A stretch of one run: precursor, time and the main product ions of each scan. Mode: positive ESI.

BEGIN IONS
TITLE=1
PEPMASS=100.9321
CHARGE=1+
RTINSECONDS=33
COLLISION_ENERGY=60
55.0187 5
55.0551 100
56.0505 5
56.9657 7
58.0661 17
59.0500 42
59.9311 33
72.0453 6
72.9379 8
73.0291 5
73.0405 5
83.0455 3
83.0496 25
89.0028 19
90.0013 5
98.0080 6
END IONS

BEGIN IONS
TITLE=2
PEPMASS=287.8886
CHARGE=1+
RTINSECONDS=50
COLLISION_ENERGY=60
72.9380 100
114.8573 61
170.0784 61
189.2145 61
END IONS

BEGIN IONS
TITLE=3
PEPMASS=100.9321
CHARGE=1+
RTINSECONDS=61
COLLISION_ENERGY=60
53.0393 3
55.0187 4
55.0551 100
56.9657 4
58.0660 16
59.0500 28
59.9311 30
72.9378 5
73.0404 3
83.0498 24
89.0026 19
98.0077 19
END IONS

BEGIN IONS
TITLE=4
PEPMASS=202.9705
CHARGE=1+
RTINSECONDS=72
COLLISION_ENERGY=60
118.9861 12
136.9963 100
146.9804 9
155.0069 58
164.9913 89
192.9859 34
202.9719 6
END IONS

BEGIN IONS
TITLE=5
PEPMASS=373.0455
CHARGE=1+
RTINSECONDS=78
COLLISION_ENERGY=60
55.9360 8
56.0503 15
60.0816 12
84.0813 100
87.0596 8
93.1270 10
122.9246 16
186.0206 15
191.0770 17
289.0848 23
294.9342 10
324.1747 9
END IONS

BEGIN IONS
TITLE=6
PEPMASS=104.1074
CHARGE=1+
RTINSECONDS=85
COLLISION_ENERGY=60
58.0660 9
59.0738 3
60.0816 49
86.9933 4
104.1074 100
END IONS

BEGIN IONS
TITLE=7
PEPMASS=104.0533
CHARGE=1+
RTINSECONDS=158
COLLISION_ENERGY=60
56.0504 30
61.0115 100
END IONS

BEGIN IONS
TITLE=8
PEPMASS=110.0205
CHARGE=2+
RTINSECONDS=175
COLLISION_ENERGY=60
72.9378 16
77.9992 5
87.0046 100
87.5061 4
88.0048 10
90.9482 10
96.0098 19
97.0100 9
98.5125 7
113.9640 62
115.9643 7
131.9743 32
END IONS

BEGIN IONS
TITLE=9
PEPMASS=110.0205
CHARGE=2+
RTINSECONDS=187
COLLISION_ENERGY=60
72.9379 22
77.9993 4
87.0047 100
87.5061 4
90.9482 9
96.0099 22
98.5126 6
113.9640 75
131.9743 29
END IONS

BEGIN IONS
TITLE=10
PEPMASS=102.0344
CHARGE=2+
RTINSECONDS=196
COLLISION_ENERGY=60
56.0504 7
56.9657 100
58.0660 23
58.5055 4
60.0453 6
61.0405 10
67.5107 29
74.0608 5
74.0972 4
76.5159 23
79.0186 18
88.0237 16
END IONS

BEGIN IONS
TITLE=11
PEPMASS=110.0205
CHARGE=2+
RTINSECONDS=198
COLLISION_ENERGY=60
72.9379 21
77.9993 4
87.0046 100
87.5062 6
90.9482 12
96.0099 21
98.5126 6
113.9640 79
131.9743 30
END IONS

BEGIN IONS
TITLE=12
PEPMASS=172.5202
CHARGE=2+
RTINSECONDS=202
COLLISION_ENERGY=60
55.9353 30
56.0503 4
65.0394 4
68.9429 13
70.0659 5
71.9301 73
72.9379 100
84.0812 6
89.9404 58
90.9038 37
90.9483 25
91.0550 6
92.0500 22
107.9508 51
109.9689 7
113.9638 51
116.0497 17
125.9610 42
128.9510 15
130.9665 45
131.9745 28
133.0524 9
138.0088 8
139.0180 4
144.0801 4
146.9611 6
147.0150 7
148.0393 49
148.9772 89
149.9405 15
161.0116 17
161.0470 16
162.0547 42
163.0589 6
163.9649 4
292.0662 5
END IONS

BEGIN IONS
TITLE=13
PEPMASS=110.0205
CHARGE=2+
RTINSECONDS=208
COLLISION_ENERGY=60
72.9379 13
77.9995 4
87.0047 100
87.5061 5
90.9483 7
96.0098 21
98.5125 6
113.9640 57
131.9743 28
END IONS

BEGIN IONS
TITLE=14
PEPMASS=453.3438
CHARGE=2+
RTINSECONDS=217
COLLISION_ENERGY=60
69.0707 17
79.0549 13
84.0814 6
96.0813 25
97.0654 3
110.0715 5
113.1076 8
114.0917 100
115.0948 4
209.1649 9
END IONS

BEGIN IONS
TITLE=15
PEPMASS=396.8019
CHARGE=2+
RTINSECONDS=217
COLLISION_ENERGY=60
67.0550 10
69.0706 22
70.0659 5
72.0815 14
79.0549 22
81.0705 8
84.0815 4
91.0549 10
93.0704 6
95.0499 3
95.0859 4
96.0813 26
97.0655 4
105.0701 4
113.1077 7
114.0916 100
115.0949 4
209.1647 6
END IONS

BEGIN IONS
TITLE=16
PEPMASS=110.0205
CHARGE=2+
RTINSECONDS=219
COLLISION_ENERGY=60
72.9378 21
77.9991 5
87.0046 100
87.5061 5
90.9482 11
96.0098 24
98.5125 6
113.9640 79
131.9743 27
END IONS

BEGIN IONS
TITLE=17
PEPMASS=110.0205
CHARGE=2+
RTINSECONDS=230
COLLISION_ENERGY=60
72.9378 17
77.9994 3
87.0046 100
87.5064 4
90.9481 8
96.0098 20
98.5125 6
113.9640 63
131.9743 26
END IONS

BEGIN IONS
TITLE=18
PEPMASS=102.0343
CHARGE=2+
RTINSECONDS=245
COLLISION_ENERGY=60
56.9656 100
58.0660 32
58.5054 4
60.0452 8
61.0405 12
67.5107 30
74.0609 3
74.0972 4
76.5158 26
79.0185 21
85.5210 4
88.0238 20
END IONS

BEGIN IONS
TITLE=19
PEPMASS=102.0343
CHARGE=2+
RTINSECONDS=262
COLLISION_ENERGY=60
56.9657 100
58.0660 35
58.5054 6
60.0452 7
61.0404 10
67.5107 30
74.0607 3
74.0971 4
76.5159 22
79.0185 20
88.0237 19
END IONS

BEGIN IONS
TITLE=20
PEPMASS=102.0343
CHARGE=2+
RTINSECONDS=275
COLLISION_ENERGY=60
56.0503 3
56.9656 100
58.0660 36
58.5054 3
60.0452 7
61.0405 11
67.5107 26
74.0970 6
76.5158 25
79.0185 17
85.5210 4
88.0238 19
END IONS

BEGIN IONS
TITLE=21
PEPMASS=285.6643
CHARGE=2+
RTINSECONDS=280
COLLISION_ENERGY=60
53.0398 5
55.0551 26
56.9656 100
57.0706 5
67.0549 40
69.0707 9
72.9378 6
79.0547 26
81.0705 50
83.0860 5
85.0655 6
91.0547 34
93.0704 23
95.0496 6
95.0860 32
105.0701 33
107.0858 17
109.1015 8
117.0701 8
119.0858 19
121.1013 6
131.0853 8
133.1012 9
143.0853 6
145.1011 9
159.1172 8
161.1321 6
169.1009 5
206.1141 5
215.1191 15
215.6223 6
224.1240 29
224.6268 5
233.1298 23
233.6323 6
242.1367 6
END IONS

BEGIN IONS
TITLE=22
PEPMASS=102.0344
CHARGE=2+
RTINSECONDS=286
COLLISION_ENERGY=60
56.9656 100
58.0660 36
58.5055 3
60.0452 9
61.0404 11
67.5107 24
74.0608 4
74.0972 5
76.5158 25
79.0185 18
88.0237 19
END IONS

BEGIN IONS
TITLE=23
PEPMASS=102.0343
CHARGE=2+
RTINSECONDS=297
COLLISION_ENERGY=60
56.9656 100
58.0660 39
58.5055 5
60.0453 10
61.0405 9
67.5106 27
74.0607 5
74.0973 6
76.5159 21
79.0185 22
88.0238 18
END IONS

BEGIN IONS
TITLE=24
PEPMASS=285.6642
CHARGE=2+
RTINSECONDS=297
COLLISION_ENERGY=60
55.0551 18
56.9656 100
57.0707 5
57.9356 13
60.0214 11
67.0550 30
69.0706 14
72.9380 11
74.9383 6
79.0548 22
81.0705 28
90.9480 11
91.0549 25
92.3010 6
92.3068 7
93.0705 22
95.0862 20
105.0701 21
107.0858 14
109.1013 5
113.9638 6
115.9643 16
116.9722 15
119.0856 6
131.0854 12
133.1014 5
133.9746 6
139.9879 6
143.0852 5
159.1169 6
206.1128 5
215.1195 23
224.1247 29
224.6263 15
233.1294 14
242.1349 5
END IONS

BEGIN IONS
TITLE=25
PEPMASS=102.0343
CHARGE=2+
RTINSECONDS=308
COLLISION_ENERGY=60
56.9657 100
58.0660 46
58.5055 4
60.0452 9
61.0405 12
67.5107 29
74.0609 4
74.0971 7
76.5159 21
79.0185 17
88.0237 19
90.5264 3
END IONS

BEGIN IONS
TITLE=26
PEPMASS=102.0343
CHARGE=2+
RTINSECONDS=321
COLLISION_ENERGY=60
56.9656 100
58.0660 50
58.5055 6
60.0452 10
61.0404 12
61.0486 3
67.5106 29
70.0133 3
74.0607 4
74.0971 7
76.5159 25
79.0186 18
88.0238 16
99.5317 3
END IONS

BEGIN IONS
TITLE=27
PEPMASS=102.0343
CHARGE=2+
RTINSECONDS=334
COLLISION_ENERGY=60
56.9657 100
58.0660 46
58.5055 4
60.0452 13
61.0404 14
67.5107 22
74.0609 4
74.0970 6
76.5159 22
79.0185 16
85.5211 3
88.0238 25
END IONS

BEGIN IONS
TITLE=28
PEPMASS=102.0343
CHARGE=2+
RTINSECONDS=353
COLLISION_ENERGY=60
56.9657 100
58.0660 52
58.5053 6
60.0452 12
61.0404 15
61.0485 4
67.5107 25
74.0972 9
76.5159 21
79.0186 19
85.5210 4
88.0238 16
END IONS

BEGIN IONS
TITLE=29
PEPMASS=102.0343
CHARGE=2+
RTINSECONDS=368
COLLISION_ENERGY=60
56.9657 100
58.0660 63
58.5055 5
60.0453 15
61.0405 13
67.5107 30
74.0971 7
76.5159 24
79.0186 24
88.0237 20
END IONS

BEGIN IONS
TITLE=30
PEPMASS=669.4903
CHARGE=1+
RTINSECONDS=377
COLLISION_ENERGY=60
66.0812 1
274.7570 1
355.2410 1
529.6617 1
669.4903 100
END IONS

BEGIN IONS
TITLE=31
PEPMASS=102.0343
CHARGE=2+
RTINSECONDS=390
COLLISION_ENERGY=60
56.0503 4
56.9657 100
58.0660 77
58.5054 5
60.0453 17
61.0404 15
61.0486 4
67.5107 25
74.0608 7
74.0971 9
76.5159 22
79.0185 21
88.0237 21
END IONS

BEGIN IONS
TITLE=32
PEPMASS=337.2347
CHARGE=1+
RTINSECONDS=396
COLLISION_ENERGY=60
55.0551 4
67.0551 6
81.0705 7
91.0548 4
93.0705 6
95.0861 5
105.0704 9
107.0859 9
109.0760 4
129.9955 4
145.1008 7
199.1478 5
205.9234 4
209.1331 5
256.9689 4
337.2334 100
END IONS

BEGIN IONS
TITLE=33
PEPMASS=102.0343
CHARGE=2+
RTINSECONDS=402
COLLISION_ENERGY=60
56.0504 3
56.9656 100
58.0660 87
58.5054 5
60.0452 17
61.0404 15
61.0486 6
67.5107 30
74.0608 5
74.0972 14
76.5159 20
79.0185 20
88.0237 18
92.3045 5
END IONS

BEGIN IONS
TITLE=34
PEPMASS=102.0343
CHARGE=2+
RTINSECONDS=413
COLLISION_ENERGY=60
56.0503 6
56.9657 100
58.0660 97
58.5053 7
60.0453 20
61.0405 17
61.0486 6
67.5106 28
72.0814 5
74.0608 6
74.0971 15
76.5159 21
79.0185 21
88.0237 19
END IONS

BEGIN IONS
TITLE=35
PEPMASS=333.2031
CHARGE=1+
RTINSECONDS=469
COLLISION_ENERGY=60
79.0546 17
91.0549 26
105.0702 19
123.0447 16
160.0890 15
333.2037 100
END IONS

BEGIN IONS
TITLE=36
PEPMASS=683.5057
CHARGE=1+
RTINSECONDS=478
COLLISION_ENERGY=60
73.9898 7
275.1537 8
372.0721 7
683.5089 100
END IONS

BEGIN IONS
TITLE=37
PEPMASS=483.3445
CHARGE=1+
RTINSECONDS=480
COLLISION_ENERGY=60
67.0551 3
87.0446 2
95.8684 2
101.1229 2
117.0699 3
158.8619 2
290.0616 2
483.3464 100
END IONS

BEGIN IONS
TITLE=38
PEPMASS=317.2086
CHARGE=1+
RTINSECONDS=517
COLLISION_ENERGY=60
67.0551 29
95.0858 26
105.0709 22
119.0860 35
317.2068 100
END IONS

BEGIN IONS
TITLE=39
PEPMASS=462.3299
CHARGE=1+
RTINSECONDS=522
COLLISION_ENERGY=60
55.0551 2
67.0548 2
70.0659 1
91.0545 2
222.9431 2
259.9774 2
315.6651 1
443.6879 2
444.3178 2
462.3300 100
END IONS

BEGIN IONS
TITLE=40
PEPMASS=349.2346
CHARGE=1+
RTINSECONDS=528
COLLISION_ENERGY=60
57.9357 19
91.0546 11
312.6956 10
349.2342 100
END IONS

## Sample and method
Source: Rattus norvegicus
MS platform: Thermo Q Exactive Orbitrap
Time: 2 weeks
Health: CCl4-induced liver fibrosis
Material: feces
Dose: 100 mg/kg body weight
Sample: chromatography: Reversed phase; ACQUITY UPLC HSS T3 (100 x 2.1mm, 1.8um); concentration: 100 mg/kg (body weight)
Dataset: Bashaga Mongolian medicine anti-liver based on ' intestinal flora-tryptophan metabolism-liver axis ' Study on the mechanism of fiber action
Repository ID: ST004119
